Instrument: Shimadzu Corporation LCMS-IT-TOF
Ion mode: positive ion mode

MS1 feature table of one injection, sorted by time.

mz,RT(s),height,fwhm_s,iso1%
310.843,1152,2.7e4,13,-
204.966,1157,3.0e4,10,-
348.885,1163,7.6e4,9,-
380.824,1164,4.3e4,34,-
272.941,1167,2.6e4,8,-
551.099,1171,1.0e5,6,-
200.857,1172,2.5e4,12,-
280.899,1173,1.2e5,9,-
520.910,1175,8.7e4,9,-
348.890,1177,3.3e4,6,-
491.133,1179,2.3e4,9,-
280.896,1183,1.1e5,12,-
469.908,1184,4.2e4,9,-
416.875,1184,2.7e4,16,-
280.891,1185,5.6e4,8,-
204.966,1185,5.3e4,8,-
452.918,1185,3.9e4,6,-
355.162,1189,3.3e4,17,-
265.947,1189,1.7e4,8,-
355.152,1191,4.5e4,19,-
197.958,1191,3.3e4,21,-
452.928,1193,2.8e4,12,-
333.927,1201,2.4e4,7,-
401.925,1207,2.3e4,5,-
212.905,1208,3.3e4,13,-
452.920,1212,1.0e5,12,-
452.930,1218,4.1e4,6,-
204.973,1218,3.1e4,14,-
316.948,1219,6.1e4,12,-
836.584,1221,8.8e4,5,-
325.181,1222,6.4e4,6,-
333.927,1223,2.0e4,6,-
316.940,1224,3.2e4,17,-
311.169,1224,2.3e4,9,-
316.948,1226,7.9e4,14,-
401.925,1227,3.0e4,9,-
836.569,1229,7.8e4,8,-
204.966,1235,2.3e4,8,-
212.905,1241,2.7e4,6,-
204.967,1243,7.0e4,8,-
836.589,1244,1.1e5,6,-
452.928,1245,4.2e4,27,-
520.913,1245,3.7e4,17,-
469.919,1246,2.5e4,13,-
154.967,1246,2.0e4,9,-
355.152,1247,3.7e4,11,-
197.958,1251,3.0e4,13,-
836.586,1256,3.7e4,5,64
401.925,1261,5.6e4,8,-
280.891,1262,4.0e4,9,-
355.152,1262,2.4e4,8,-
204.966,1264,3.3e4,5,-
384.930,1265,1.2e5,12,-
836.571,1266,8.0e4,7,-
249.958,1267,2.0e4,8,-
836.588,1274,1.2e5,8,-
316.948,1276,7.4e4,8,-
204.966,1277,3.7e4,10,-
355.152,1284,3.0e4,11,-
520.910,1286,8.2e4,13,-
452.919,1287,7.8e4,11,-
401.925,1290,3.0e4,10,-
316.947,1291,1.2e5,7,-
836.585,1298,3.7e4,9,-
316.939,1298,3.0e4,6,-
197.958,1299,3.0e4,11,-
355.152,1300,5.5e4,9,-
280.898,1308,7.4e4,9,-
452.926,1309,8.1e4,6,-
280.891,1316,3.2e4,12,-
452.921,1319,9.1e4,9,-
204.966,1323,3.4e4,6,-
384.938,1324,1.2e5,11,-
316.948,1324,8.9e4,16,-
836.573,1325,7.6e4,4,-
401.925,1333,6.7e4,20,-
836.584,1337,4.7e4,14,-
333.936,1340,3.7e4,20,-
469.919,1343,3.2e4,8,-
333.927,1345,2.7e4,11,-
316.948,1348,8.8e4,13,-
520.903,1348,8.3e4,21,-
605.898,1349,2.3e4,8,-
520.914,1350,3.3e4,17,-
469.907,1350,3.0e4,15,-
204.966,1354,2.7e4,7,-
316.948,1365,7.0e4,11,-
469.919,1365,3.5e4,16,-
355.152,1368,3.0e4,9,-
452.929,1370,4.0e4,7,-
836.576,1374,9.7e4,5,33
520.913,1376,4.0e4,22,-
469.907,1377,2.0e4,9,-
316.941,1379,4.3e4,38,-
333.937,1387,4.7e4,14,-
280.898,1387,2.7e4,6,-
452.917,1388,1.3e5,13,-
401.925,1391,6.3e4,7,-
197.958,1395,3.6e4,18,-
316.947,1396,7.6e4,6,-
469.917,1400,3.8e4,8,-
280.891,1409,3.5e4,7,-
520.914,1411,5.1e4,8,-
280.897,1413,8.3e4,5,-
333.936,1415,3.0e4,6,-
452.919,1420,9.2e4,6,-
316.948,1422,9.0e4,12,-
197.958,1424,5.8e4,7,-
537.902,1425,3.0e4,7,-
469.907,1426,5.8e4,11,-
401.926,1429,7.4e4,5,-
333.927,1429,3.0e4,11,-
316.941,1433,3.7e4,10,-
520.914,1438,4.3e4,10,-
333.936,1438,3.5e4,12,-
280.890,1438,2.5e4,8,-
452.918,1440,1.0e5,16,-
469.919,1441,3.8e4,19,-
355.152,1442,3.7e4,15,-
605.898,1442,2.7e4,11,-
452.929,1443,2.8e4,4,-
520.902,1444,7.6e4,13,-
401.925,1456,7.1e4,10,-
469.907,1460,3.0e4,7,-
333.936,1462,3.7e4,18,-
204.966,1462,3.4e4,6,-
452.918,1464,3.7e4,10,-
520.901,1465,3.7e4,12,-
469.918,1465,2.9e4,10,-
836.582,1467,5.2e4,16,-
452.928,1471,3.4e4,8,-
320.882,1483,5.9e4,24,-
343.889,1487,1.2e5,6,-
421.835,1489,2.8e4,10,-
353.847,1491,1.1e5,10,-
553.720,1491,2.9e4,9,-
476.775,1492,1.2e5,13,-
454.793,1492,1.1e5,10,-
340.840,1492,9.8e4,6,-
374.855,1492,9.5e4,11,-
146.935,1493,3.4e4,7,-
622.708,1493,3.2e4,12,-
540.816,1493,3.0e4,9,-
484.774,1493,2.9e4,5,-
482.791,1494,1.2e5,11,-
556.716,1494,8.6e4,10,-
555.721,1494,6.9e4,8,-
180.972,1494,3.0e4,9,-
307.854,1495,1.4e5,20,-
324.903,1495,3.4e4,10,-
334.859,1496,1.4e5,6,36
190.929,1496,1.3e5,13,-
486.764,1496,8.1e4,8,-
306.870,1496,4.4e4,11,-
394.806,1496,3.7e4,9,-
406.843,1496,2.9e4,9,-
374.847,1498,5.0e4,10,-
396.818,1498,3.4e4,12,-
282.908,1498,3.4e4,12,-
586.698,1498,3.0e4,9,-
405.842,1499,3.7e4,4,-
462.878,1500,9.8e4,8,-
403.851,1500,8.9e4,8,-
246.969,1502,2.4e4,5,-
235.919,1503,3.4e4,7,-
288.900,1504,5.4e4,22,-
290.899,1504,2.7e4,6,-
453.792,1505,8.0e4,6,-
375.842,1505,5.0e4,9,-
307.860,1510,4.0e4,11,-
384.931,1523,2.4e4,5,-
204.966,1525,4.0e4,6,-
384.931,1536,3.1e4,11,-
520.901,1544,2.4e4,11,-
384.931,1561,3.4e4,12,-
520.901,1569,4.0e4,15,-
190.928,1580,2.4e4,6,-
520.901,1592,3.4e4,8,-
384.931,1607,3.0e4,24,-
520.901,1615,2.3e4,10,-
190.928,1633,3.7e4,7,-
520.901,1696,2.4e4,12,-
